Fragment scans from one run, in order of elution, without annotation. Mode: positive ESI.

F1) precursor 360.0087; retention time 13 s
{"mz": [358.2520, 357.2496, 298.1776, 270.1792, 249.0947, 242.1485, 241.1271, 229.1569, 224.1379, 210.0585, 179.1175, 173.1292, 142.0856, 129.0980, 124.0761], "intensity": [0.51, 1.00, 0.08, 0.06, 0.07, 0.12, 0.06, 0.17, 0.09, 0.06, 0.06, 0.09, 0.29, 0.06, 0.12]}

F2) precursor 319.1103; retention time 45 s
{"mz": [319.1106, 272.1241, 271.1205, 261.0716], "intensity": [1.00, 0.06, 0.30, 0.02]}

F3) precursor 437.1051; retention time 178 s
{"mz": [392.1509, 383.0833, 372.0716, 371.0708, 354.0607, 353.0603, 336.0526, 335.0479, 318.0391, 317.0377, 298.0668, 280.0946, 279.0908, 213.1121, 204.0455, 186.0336, 180.0453, 156.0107, 125.0872, 124.0880, 109.0464, 108.0432], "intensity": [0.06, 0.06, 0.11, 1.00, 0.07, 0.59, 0.12, 0.89, 0.09, 0.35, 0.27, 0.21, 0.96, 0.12, 0.41, 0.28, 0.08, 0.41, 0.06, 0.32, 0.06, 0.24]}

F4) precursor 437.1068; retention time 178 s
{"mz": [375.0634, 373.0783, 372.0710, 371.0694, 354.0618, 353.0587, 336.0489, 335.0485, 318.0443, 317.0370, 303.0764, 298.0649, 280.0909, 279.0910, 213.1069, 206.0418, 204.0441, 186.0331, 180.0432, 156.0113, 124.0873, 108.0440], "intensity": [0.07, 0.10, 0.14, 0.97, 0.11, 0.53, 0.11, 0.77, 0.07, 0.40, 0.08, 0.23, 0.10, 1.00, 0.07, 0.05, 0.41, 0.27, 0.09, 0.48, 0.44, 0.29]}

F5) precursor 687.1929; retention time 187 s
{"mz": [613.1337, 410.1136, 409.1102, 408.1158, 303.0727, 302.0770, 301.0721, 247.0571, 185.0423], "intensity": [0.05, 0.19, 1.00, 0.05, 0.06, 0.12, 0.53, 0.17, 0.16]}

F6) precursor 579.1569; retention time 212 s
{"mz": [565.1429, 410.1405, 302.0724, 301.0725], "intensity": [0.05, 0.15, 0.19, 1.00]}

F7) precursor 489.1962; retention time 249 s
{"mz": [489.1953, 426.2359, 425.2336, 337.1621, 336.1566, 335.1510, 333.1331, 304.1680, 303.1617, 302.1562], "intensity": [1.00, 0.03, 0.11, 0.02, 0.08, 0.32, 0.02, 0.03, 0.12, 0.03]}

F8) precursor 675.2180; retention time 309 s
{"mz": [675.2194, 552.1345, 521.1692, 520.1638, 491.1915, 490.1876, 489.1832, 488.1746, 399.1353, 398.1357, 397.1330], "intensity": [0.06, 0.05, 0.08, 0.29, 0.08, 0.22, 0.44, 0.12, 0.08, 0.28, 1.00]}

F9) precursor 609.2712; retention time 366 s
{"mz": [609.2742, 564.2707, 563.2653, 458.1989, 440.1875, 375.1099, 285.1930, 279.0901, 215.0976, 204.0428, 124.0874], "intensity": [1.00, 0.09, 0.05, 0.07, 0.12, 0.07, 0.06, 0.36, 0.05, 0.12, 0.16]}

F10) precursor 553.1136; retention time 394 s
{"mz": [553.1135, 384.2191, 361.1699, 240.1051, 192.1364, 176.1413, 124.0866], "intensity": [1.00, 0.04, 0.18, 0.20, 0.08, 0.10, 0.09]}

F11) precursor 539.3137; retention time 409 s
{"mz": [539.3139, 509.7704, 502.3274, 484.2474, 483.2478, 473.2017, 337.2710, 184.0733, 146.9824, 104.1062, 86.0961], "intensity": [0.05, 0.04, 0.06, 0.16, 1.00, 0.05, 0.17, 0.08, 0.12, 0.30, 0.04]}

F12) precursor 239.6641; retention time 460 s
{"mz": [225.1413, 218.1340, 204.1189, 203.1124, 198.0902, 196.1051, 189.0979, 182.0903, 181.0875, 174.0796, 173.0728, 167.0735, 165.1035, 157.0887, 151.0874, 150.0793, 143.0717, 137.0734, 137.0452, 135.0567, 129.0572, 123.0594], "intensity": [0.05, 1.00, 0.94, 0.12, 0.06, 0.27, 0.16, 0.13, 0.20, 0.15, 0.05, 0.27, 0.11, 0.09, 0.19, 0.05, 0.28, 0.09, 0.10, 0.13, 0.07, 0.05]}

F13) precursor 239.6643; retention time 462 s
{"mz": [230.0951, 218.1346, 204.1189, 203.1133, 196.1041, 190.1027, 189.0970, 182.0887, 181.0880, 175.0845, 174.0795, 173.0724, 168.0790, 167.0732, 165.1038, 157.0881, 151.0879, 143.0724, 137.0721, 137.0458, 135.0571, 129.0572], "intensity": [0.10, 0.94, 1.00, 0.25, 0.40, 0.11, 0.26, 0.29, 0.30, 0.11, 0.21, 0.08, 0.11, 0.24, 0.12, 0.12, 0.19, 0.32, 0.11, 0.12, 0.12, 0.16]}

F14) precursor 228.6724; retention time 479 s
{"mz": [223.1230, 207.1420, 193.1272, 187.0974, 185.1128, 178.1015, 171.0952, 163.0848, 154.1118, 149.0718, 140.0955, 132.0795, 126.0804], "intensity": [0.06, 0.52, 1.00, 0.05, 0.58, 0.06, 0.82, 0.23, 0.19, 0.15, 0.25, 0.07, 0.07]}

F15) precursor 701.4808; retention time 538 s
{"mz": [701.4838, 601.5273, 600.4998, 562.4925, 561.4835, 306.2729, 184.0721, 124.9981], "intensity": [1.00, 0.05, 0.03, 0.05, 0.09, 0.03, 0.33, 0.03]}

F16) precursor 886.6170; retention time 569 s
{"mz": [738.5011, 648.3912, 631.3808, 630.3715, 622.3737, 601.5215, 578.5162, 577.5195, 575.5122, 385.1466, 384.1434, 368.2892, 367.2894, 341.2679, 340.2907, 339.2905, 335.1713, 283.9968, 267.9939, 265.1033, 264.1020, 184.0707], "intensity": [0.07, 0.12, 0.08, 0.09, 0.17, 0.07, 0.05, 0.12, 0.05, 0.34, 1.00, 0.05, 0.08, 0.06, 0.07, 0.20, 0.05, 0.13, 0.07, 0.16, 0.87, 0.06]}

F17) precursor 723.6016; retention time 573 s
{"mz": [723.6013, 579.5193], "intensity": [1.00, 0.01]}

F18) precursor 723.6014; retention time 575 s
{"mz": [723.6016], "intensity": [1.00]}

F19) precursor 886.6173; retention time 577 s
{"mz": [738.5110, 649.3912, 648.3834, 631.3886, 630.3775, 623.3837, 622.3751, 601.5166, 578.5245, 577.5175, 575.5034, 386.1527, 385.1483, 384.1444, 367.2840, 341.2709, 340.2917, 339.2894, 313.2758, 283.9974, 265.1053, 264.1020], "intensity": [0.05, 0.07, 0.16, 0.06, 0.08, 0.10, 0.20, 0.08, 0.06, 0.13, 0.06, 0.05, 0.26, 1.00, 0.13, 0.07, 0.06, 0.22, 0.07, 0.08, 0.11, 0.70]}

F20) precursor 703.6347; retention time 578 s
{"mz": [703.6326, 666.6056, 665.5936, 603.5387, 402.3549, 401.3551, 385.3276, 384.3250, 355.2986, 184.0729, 131.0860], "intensity": [1.00, 0.02, 0.04, 0.01, 0.03, 0.07, 0.04, 0.15, 0.01, 0.15, 0.01]}

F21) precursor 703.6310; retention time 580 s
{"mz": [703.6331, 666.5984, 665.5979, 418.3538, 402.3577, 401.3506, 385.3284, 384.3255, 185.0720, 184.0725], "intensity": [0.52, 0.07, 0.10, 0.05, 0.09, 0.36, 0.26, 0.64, 0.05, 1.00]}

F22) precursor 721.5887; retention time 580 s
{"mz": [721.5832, 579.5203, 578.5148, 577.5110, 576.5084, 575.5024], "intensity": [0.24, 0.04, 0.23, 1.00, 0.22, 0.10]}

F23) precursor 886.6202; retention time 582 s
{"mz": [649.3989, 648.3886, 631.3781, 630.3796, 623.3707, 622.3764, 578.5325, 577.5230, 385.1467, 384.1454, 368.2888, 367.2838, 341.2688, 340.2991, 339.2912, 313.2728, 265.1049, 264.1015, 184.0753], "intensity": [0.09, 0.12, 0.04, 0.15, 0.09, 0.18, 0.06, 0.10, 0.22, 1.00, 0.05, 0.13, 0.08, 0.05, 0.15, 0.05, 0.10, 0.66, 0.06]}

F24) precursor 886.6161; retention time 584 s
{"mz": [649.3943, 648.3911, 630.3875, 623.3757, 622.3742, 578.5248, 577.5172, 385.1463, 384.1443, 368.2871, 367.2801, 366.1345, 341.2656, 340.2940, 339.2911, 313.2743, 283.9967, 265.1057, 264.1019, 184.0731], "intensity": [0.07, 0.11, 0.11, 0.06, 0.19, 0.06, 0.08, 0.28, 1.00, 0.06, 0.14, 0.06, 0.05, 0.07, 0.20, 0.06, 0.07, 0.12, 0.80, 0.06]}

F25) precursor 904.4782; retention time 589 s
{"mz": [904.4791, 626.2585, 577.5176, 384.1451, 339.2926, 332.0793, 307.9821, 306.9816, 305.9810, 303.9849, 286.0844, 264.1026, 184.0691, 104.1083], "intensity": [0.42, 0.06, 0.05, 0.11, 0.04, 0.05, 0.07, 0.18, 1.00, 0.08, 0.08, 0.05, 0.04, 0.05]}

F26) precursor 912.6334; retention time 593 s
{"mz": [910.6039, 909.6039, 908.6037, 649.3926, 648.3904, 631.3796, 630.3778, 603.5350, 577.5174, 385.1488, 384.1448, 368.2888, 367.2825, 366.1278, 340.2931, 339.2904, 332.0868, 286.0806, 265.1054, 264.1005], "intensity": [0.09, 0.23, 0.17, 0.12, 0.29, 0.07, 0.15, 0.07, 0.05, 0.24, 1.00, 0.04, 0.18, 0.06, 0.06, 0.27, 0.04, 0.05, 0.14, 0.60]}

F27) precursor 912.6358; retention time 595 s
{"mz": [910.6096, 909.6085, 908.6031, 650.4000, 649.3948, 648.3896, 631.3842, 630.3763, 604.5452, 603.5352, 386.1511, 385.1468, 384.1439, 368.2826, 367.2826, 366.1335, 339.2896, 287.0863, 286.0819, 265.2544, 265.1043, 264.1019], "intensity": [0.07, 0.30, 0.17, 0.05, 0.16, 0.41, 0.09, 0.16, 0.06, 0.06, 0.06, 0.25, 1.00, 0.04, 0.16, 0.05, 0.26, 0.04, 0.04, 0.05, 0.10, 0.66]}

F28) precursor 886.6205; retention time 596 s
{"mz": [649.3931, 648.3898, 630.3790, 623.3715, 622.3760, 577.5138, 386.1494, 385.1476, 384.1443, 367.2847, 341.2702, 340.2911, 339.2884, 313.2726, 283.0164, 265.1049, 264.1019, 263.1183], "intensity": [0.06, 0.12, 0.09, 0.09, 0.16, 0.08, 0.04, 0.23, 1.00, 0.13, 0.07, 0.06, 0.22, 0.09, 0.12, 0.12, 0.79, 0.06]}

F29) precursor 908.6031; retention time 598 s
{"mz": [908.6006, 906.4938, 905.4847, 649.3992, 648.3918, 630.3773, 604.5399, 603.5308, 577.5134, 385.1498, 384.1440, 367.2855, 366.1304, 339.2889, 332.0898, 307.9814, 306.9845, 305.9793, 286.0840, 265.1057, 264.1021], "intensity": [0.62, 0.21, 0.12, 0.10, 0.30, 0.14, 0.05, 0.12, 0.05, 0.16, 1.00, 0.19, 0.05, 0.24, 0.07, 0.05, 0.14, 0.54, 0.11, 0.08, 0.60]}

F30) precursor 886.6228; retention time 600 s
{"mz": [649.3962, 648.3887, 631.3856, 630.3799, 623.3760, 622.3758, 578.5188, 577.5204, 385.1469, 384.1444, 367.2842, 341.2705, 340.2967, 339.2889, 313.2760, 283.0179, 265.1045, 264.1017, 263.1178], "intensity": [0.05, 0.13, 0.06, 0.12, 0.07, 0.17, 0.05, 0.12, 0.19, 1.00, 0.16, 0.07, 0.06, 0.20, 0.07, 0.21, 0.12, 0.66, 0.07]}

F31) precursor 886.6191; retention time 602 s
{"mz": [649.3905, 648.3904, 630.3786, 623.3751, 622.3722, 603.5383, 577.5223, 385.1481, 384.1443, 368.2863, 367.2853, 341.2687, 340.2908, 339.2891, 313.2758, 283.0182, 265.1061, 264.1015, 263.1183], "intensity": [0.06, 0.10, 0.10, 0.06, 0.16, 0.05, 0.11, 0.22, 1.00, 0.04, 0.16, 0.06, 0.05, 0.20, 0.04, 0.30, 0.13, 0.67, 0.11]}

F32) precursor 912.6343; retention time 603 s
{"mz": [909.6091, 908.6023, 649.3925, 648.3902, 631.3828, 630.3789, 603.5342, 385.1469, 384.1443, 368.2894, 367.2849, 366.1340, 340.2954, 339.2898, 265.1061, 264.1012], "intensity": [0.14, 0.07, 0.13, 0.34, 0.07, 0.15, 0.08, 0.23, 1.00, 0.05, 0.19, 0.07, 0.06, 0.23, 0.13, 0.59]}

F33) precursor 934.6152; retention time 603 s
{"mz": [934.6174, 932.6857, 931.7184, 879.4975, 766.5372, 626.5237, 625.5160, 604.5359, 603.5341, 592.5057, 575.4999, 333.0986, 332.0901, 287.0858, 286.0864, 265.2507, 264.1010, 164.0108], "intensity": [1.00, 0.02, 0.03, 0.02, 0.03, 0.03, 0.05, 0.04, 0.06, 0.02, 0.03, 0.02, 0.10, 0.04, 0.20, 0.03, 0.03, 0.02]}

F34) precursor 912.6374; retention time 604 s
{"mz": [909.6050, 908.6041, 649.3918, 648.3901, 631.3802, 630.3772, 603.5344, 386.1491, 385.1470, 384.1448, 368.2898, 367.2845, 366.1342, 340.2932, 339.2888, 265.1047, 264.1015], "intensity": [0.14, 0.06, 0.13, 0.34, 0.07, 0.14, 0.10, 0.05, 0.26, 1.00, 0.06, 0.20, 0.05, 0.06, 0.23, 0.14, 0.72]}

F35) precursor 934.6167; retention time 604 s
{"mz": [934.6175, 932.7112, 931.6920, 879.4887, 766.5284, 764.5350, 652.3644, 626.5212, 625.5157, 604.5337, 603.5339, 591.4933, 575.5054, 385.1492, 333.0916, 332.0896, 313.2750, 287.0880, 286.0835, 264.1061, 164.0086], "intensity": [1.00, 0.02, 0.03, 0.02, 0.03, 0.03, 0.03, 0.02, 0.03, 0.03, 0.13, 0.02, 0.04, 0.03, 0.02, 0.16, 0.02, 0.04, 0.22, 0.02, 0.02]}

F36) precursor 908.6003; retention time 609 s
{"mz": [908.6042, 906.4931, 905.4758, 649.3912, 648.3942, 631.3780, 630.3777, 603.5361, 599.5071, 577.5171, 385.1474, 384.1433, 367.2831, 366.1370, 339.2895, 332.0865, 306.9792, 305.9813, 286.0830, 265.1039, 264.1016, 263.1178], "intensity": [0.65, 0.09, 0.06, 0.08, 0.24, 0.05, 0.14, 0.08, 0.04, 0.06, 0.14, 1.00, 0.17, 0.04, 0.23, 0.10, 0.06, 0.31, 0.17, 0.12, 0.74, 0.10]}

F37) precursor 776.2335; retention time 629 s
{"mz": [597.4873, 445.1236, 430.0851, 429.0800, 371.1036, 360.0258, 359.0291, 357.0691, 356.0712, 355.0711, 341.0205, 300.0632, 299.0608, 297.0804, 286.0106, 285.0092, 281.0511, 266.9998, 225.0431, 224.0656, 223.0625, 184.0733], "intensity": [0.08, 0.10, 0.08, 0.13, 0.35, 0.11, 0.25, 0.18, 0.19, 1.00, 0.12, 0.09, 0.29, 0.11, 0.08, 0.22, 0.20, 0.13, 0.09, 0.08, 0.30, 0.82]}

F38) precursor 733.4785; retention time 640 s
{"mz": [733.4828, 623.4964, 622.4879, 621.4854, 601.5097, 600.5079, 599.5049, 591.5236, 590.5158, 589.5143, 471.2452, 453.2382, 263.2348, 184.0703, 134.9813, 109.1001], "intensity": [0.69, 0.09, 0.37, 1.00, 0.05, 0.19, 0.35, 0.06, 0.10, 0.13, 0.05, 0.17, 0.09, 0.04, 0.79, 0.04]}

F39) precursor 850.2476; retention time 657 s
{"mz": [685.5443, 446.1221, 445.1220, 431.0844, 429.0879, 373.0904, 372.1004, 371.1009, 361.0283, 360.0282, 359.0285, 357.0728, 356.0705, 355.0701, 341.0201, 300.0584, 299.0591, 297.0812, 285.0162, 281.0524, 223.0636, 167.0563], "intensity": [0.05, 0.06, 0.09, 0.05, 0.32, 0.07, 0.09, 0.27, 0.06, 0.16, 0.34, 0.11, 0.35, 1.00, 0.09, 0.09, 0.29, 0.08, 0.13, 0.14, 0.16, 0.06]}

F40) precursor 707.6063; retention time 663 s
{"mz": [707.6064, 705.5879, 600.5057, 599.5045, 337.2673, 263.2350, 169.0267, 123.1180, 80.9480], "intensity": [1.00, 0.02, 0.04, 0.14, 0.02, 0.03, 0.01, 0.02, 0.01]}

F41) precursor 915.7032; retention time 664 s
{"mz": [915.7070, 912.7269, 911.7337, 645.5281, 638.4882, 637.4836, 635.4713, 631.3550, 617.5074, 319.2249, 279.2344], "intensity": [1.00, 0.03, 0.03, 0.04, 0.03, 0.05, 0.06, 0.03, 0.03, 0.08, 0.03]}

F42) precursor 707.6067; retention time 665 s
{"mz": [707.6072, 705.5894, 705.4955, 600.5097, 599.5019, 337.2666, 137.1310, 83.0843], "intensity": [1.00, 0.04, 0.01, 0.02, 0.07, 0.01, 0.01, 0.01]}

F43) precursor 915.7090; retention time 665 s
{"mz": [915.7081, 911.7096, 638.4884, 637.4790, 636.4690, 635.4673, 617.5114, 319.2250, 279.2298, 261.2254], "intensity": [1.00, 0.02, 0.04, 0.08, 0.02, 0.06, 0.04, 0.11, 0.02, 0.02]}

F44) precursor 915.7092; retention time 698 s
{"mz": [915.7057, 636.4731, 635.4664, 317.2086], "intensity": [1.00, 0.03, 0.09, 0.11]}

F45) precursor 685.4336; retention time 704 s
{"mz": [685.4368, 683.4395], "intensity": [1.00, 0.01]}

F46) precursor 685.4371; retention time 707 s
{"mz": [685.4369], "intensity": [1.00]}

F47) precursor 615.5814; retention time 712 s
{"mz": [615.5809, 615.4683], "intensity": [1.00, 0.01]}

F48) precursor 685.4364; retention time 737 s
{"mz": [685.4379], "intensity": [1.00]}

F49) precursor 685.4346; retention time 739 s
{"mz": [685.4375, 173.9877, 123.0418], "intensity": [1.00, 0.05, 0.05]}

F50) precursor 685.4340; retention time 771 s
{"mz": [685.4411, 683.4401], "intensity": [1.00, 0.05]}

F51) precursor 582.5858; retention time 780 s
{"mz": [582.5836, 579.6637, 316.3203, 312.2983, 311.2944, 300.3193, 299.3152, 298.3120], "intensity": [1.00, 0.08, 0.05, 0.12, 0.49, 0.03, 0.12, 0.60]}

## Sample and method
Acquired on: maXis
Sample: method: C18 reverse phase UHPLC, maXis Impact HD, ESI positive, LC-MS/MS; run type: blank
Title: GFOP - Food - Italy - Italy plate1
Repository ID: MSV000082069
